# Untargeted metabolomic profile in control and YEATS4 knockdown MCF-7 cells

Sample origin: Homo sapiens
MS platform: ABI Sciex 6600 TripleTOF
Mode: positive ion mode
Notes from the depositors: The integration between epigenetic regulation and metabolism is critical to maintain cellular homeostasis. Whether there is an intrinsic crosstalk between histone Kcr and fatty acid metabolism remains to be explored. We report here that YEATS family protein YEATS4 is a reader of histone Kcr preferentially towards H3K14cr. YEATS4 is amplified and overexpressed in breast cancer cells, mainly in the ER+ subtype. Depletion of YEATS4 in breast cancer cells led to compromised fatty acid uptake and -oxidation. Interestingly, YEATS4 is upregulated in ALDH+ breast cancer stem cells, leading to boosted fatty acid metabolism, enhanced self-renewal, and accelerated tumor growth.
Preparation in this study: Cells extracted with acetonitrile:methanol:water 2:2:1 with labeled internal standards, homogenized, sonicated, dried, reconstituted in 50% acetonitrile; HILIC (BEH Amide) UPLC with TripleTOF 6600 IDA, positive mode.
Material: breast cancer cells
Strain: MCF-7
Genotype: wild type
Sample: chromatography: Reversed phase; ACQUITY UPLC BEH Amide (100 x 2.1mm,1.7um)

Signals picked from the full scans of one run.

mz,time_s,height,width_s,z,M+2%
857.263,350,7.3e3,4,1,12
1025.324,350,6.9e3,4,1,13
608.184,350,5.2e3,4,2,-
252.105,350,2.9e3,6,-,-
440.126,350,2.6e3,6,2,-
1047.316,350,2.5e3,6,1,23
700.200,350,1.5e3,5,2,-
784.230,350,1.4e3,6,-,-
1041.297,350,1.4e3,5,1,33
402.163,350,1.3e3,3,-,-
203.121,351,7.5e3,5,-,-
543.140,351,6.2e3,6,1,-
673.227,351,3.6e3,6,1,22
879.255,351,3.5e3,7,1,21
406.147,351,3.4e3,11,1,-
616.174,351,1.6e3,5,2,-
260.205,351,1.5e3,8,-,-
532.143,351,1.3e3,6,-,-
86.062,352,5.6e3,3,-,-
970.985,352,2.0e3,3,2,-
167.027,352,1.8e3,11,-,-
873.239,352,1.7e3,5,1,-
69.035,352,1.7e3,4,-,-
536.186,352,1.6e3,19,-,-
743.383,352,1.5e3,3,2,-
204.129,352,1.4e3,27,-,-
959.992,352,1.3e3,3,2,-
92.100,352,1.2e4,3,-,-
258.120,352,8.9e3,3,-,-
207.022,352,5.1e3,13,-,-
280.103,352,4.4e3,4,-,-
681.207,352,4.2e3,5,1,-
215.147,352,3.6e3,4,-,-
331.222,352,3.4e3,5,-,-
73.060,352,2.8e3,3,-,-
675.190,352,1.6e3,3,-,-
318.076,352,1.5e3,6,-,-
712.201,352,1.3e3,10,-,-
789.416,353,6.4e3,3,-,-
479.241,353,6.0e3,3,2,-
